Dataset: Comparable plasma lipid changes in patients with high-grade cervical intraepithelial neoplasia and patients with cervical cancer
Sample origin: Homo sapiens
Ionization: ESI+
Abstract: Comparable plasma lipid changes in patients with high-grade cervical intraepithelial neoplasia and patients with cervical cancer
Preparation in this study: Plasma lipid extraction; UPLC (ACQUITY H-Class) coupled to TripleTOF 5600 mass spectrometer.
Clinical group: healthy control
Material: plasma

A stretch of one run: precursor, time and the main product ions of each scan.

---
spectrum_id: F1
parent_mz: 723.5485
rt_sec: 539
m_z: [86.101,723.547,723.559]
relInt: [26,999,404]

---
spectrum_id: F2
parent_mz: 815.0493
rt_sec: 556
m_z: [810.538,810.566,810.590,810.602,810.614,815.045]
relInt: [120,307,307,307,247,999]

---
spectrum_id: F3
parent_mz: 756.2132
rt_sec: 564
m_z: [184.068,184.074,734.226,753.675]
relInt: [322,999,322,322]

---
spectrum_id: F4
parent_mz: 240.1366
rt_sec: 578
m_z: [84.049,102.091,127.082,127.087,127.090,133.083,137.128,180.980,198.097,198.125,240.134]
relInt: [49,98,299,201,152,98,98,201,98,152,999]

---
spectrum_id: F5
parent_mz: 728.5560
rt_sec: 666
m_z: [133.142,265.161,287.226,339.277,365.285,441.334,587.488,587.533,587.550,588.551,640.902,644.240,675.351,693.586,728.550,728.561]
relInt: [48,48,48,48,48,48,48,48,97,48,48,48,48,48,599,999]

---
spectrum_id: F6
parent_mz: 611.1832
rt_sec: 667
m_z: [82.073,270.132,313.283,355.057,355.981,356.067,356.088,358.286,358.344,611.183,611.190]
relInt: [44,44,44,44,44,138,44,44,44,773,999]

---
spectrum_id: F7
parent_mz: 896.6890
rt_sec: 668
m_z: [811.596,838.587,838.595,838.608,838.620,838.640,869.658,896.685,896.698]
relInt: [71,143,158,204,290,233,71,999,598]

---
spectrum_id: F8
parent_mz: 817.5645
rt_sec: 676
m_z: [759.569,759.624,808.561,808.618,809.598,817.553,817.570]
relInt: [108,167,221,221,108,610,999]

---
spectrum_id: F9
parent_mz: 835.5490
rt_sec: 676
m_z: [315.295,827.067,835.544,835.552,835.560]
relInt: [75,157,850,850,999]

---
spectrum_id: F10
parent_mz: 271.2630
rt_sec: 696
m_z: [57.068,111.120,127.074,135.115,139.114,253.219,271.259,271.264]
relInt: [49,49,49,49,49,98,999,749]

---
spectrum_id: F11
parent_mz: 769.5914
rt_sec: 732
m_z: [490.289,707.898,769.581,769.593,769.601]
relInt: [32,32,999,570,532]

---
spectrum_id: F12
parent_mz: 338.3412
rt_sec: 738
m_z: [59.058,59.064,101.061,321.247,321.318,338.337,338.342]
relInt: [51,211,103,103,160,525,999]

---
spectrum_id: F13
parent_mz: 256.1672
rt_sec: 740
m_z: [89.061,102.093,127.090,133.084,211.133,239.141,239.147,239.152,239.160,256.165]
relInt: [152,98,98,152,98,651,999,548,401,401]

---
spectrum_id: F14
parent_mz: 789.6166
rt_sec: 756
m_z: [184.070,789.608,789.623]
relInt: [20,999,560]

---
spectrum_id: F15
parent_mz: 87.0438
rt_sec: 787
m_z: [59.051,59.057,59.062,59.069,69.071,69.078,87.044]
relInt: [87,174,87,87,87,87,999]

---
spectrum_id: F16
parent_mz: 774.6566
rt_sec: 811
m_z: [633.536,668.903,774.652,774.660,774.668]
relInt: [86,86,832,815,999]

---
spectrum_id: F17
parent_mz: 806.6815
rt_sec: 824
m_z: [748.615,748.627,806.673,806.689]
relInt: [175,218,717,999]

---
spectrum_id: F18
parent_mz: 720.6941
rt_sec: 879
m_z: [59.064,720.690,720.698]
relInt: [56,999,592]

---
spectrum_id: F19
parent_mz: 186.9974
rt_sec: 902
m_z: [88.023,104.991,105.028,127.953,145.094,169.957,169.963,169.967,186.997]
relInt: [196,402,196,500,304,402,901,999,999]

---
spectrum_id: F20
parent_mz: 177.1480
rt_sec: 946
m_z: [59.053,59.065,101.093,101.096,101.101,117.090,149.021,149.024,159.133,159.141,177.149]
relInt: [500,98,250,201,201,98,152,250,98,152,999]

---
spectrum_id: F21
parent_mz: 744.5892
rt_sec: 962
m_z: [650.120,744.581,744.589,744.600]
relInt: [93,812,812,999]

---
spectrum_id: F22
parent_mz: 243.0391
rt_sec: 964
m_z: [59.063,113.055,113.063,113.070,124.971,141.995,165.995,183.021,183.029,184.992,187.144,243.042]
relInt: [109,168,168,109,109,331,223,999,277,277,223,500]

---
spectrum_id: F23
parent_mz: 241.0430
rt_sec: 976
m_z: [139.991,139.996,163.995,163.999,180.974,181.020,181.024,181.985,182.987,241.039,241.044]
relInt: [124,278,214,214,124,679,833,124,247,652,999]

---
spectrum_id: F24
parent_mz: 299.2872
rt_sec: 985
m_z: [241.039,281.052,281.137,281.213,281.242,282.273,283.031,299.286,299.291]
relInt: [304,98,98,98,196,98,98,999,999]

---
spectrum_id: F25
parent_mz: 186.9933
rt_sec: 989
m_z: [88.022,104.989,104.996,105.031,127.953,127.956,145.097,169.965,169.976,186.991,186.997]
relInt: [182,182,182,182,315,364,226,679,182,591,999]

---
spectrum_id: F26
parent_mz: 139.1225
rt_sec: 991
m_z: [55.029,64.926,67.056,69.042,80.948,83.049,83.086,93.041,97.073,97.078,97.991,109.077,110.081,139.120,139.123]
relInt: [49,49,49,49,49,49,49,49,49,250,49,49,49,602,999]

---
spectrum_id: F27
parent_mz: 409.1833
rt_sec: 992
m_z: [244.957,327.226,351.170,392.285,409.186]
relInt: [281,281,436,281,999]

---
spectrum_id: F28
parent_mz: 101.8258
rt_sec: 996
m_z: [58.067,58.072,60.048,60.086,74.099,74.103]
relInt: [144,167,999,795,387,265]

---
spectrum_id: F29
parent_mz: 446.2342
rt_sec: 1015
m_z: [59.060,59.064,60.068,430.085,446.229,446.238]
relInt: [37,264,74,115,724,999]

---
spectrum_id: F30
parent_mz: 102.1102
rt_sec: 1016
m_z: [58.069,60.048,60.085,74.098,74.100]
relInt: [192,740,999,403,334]
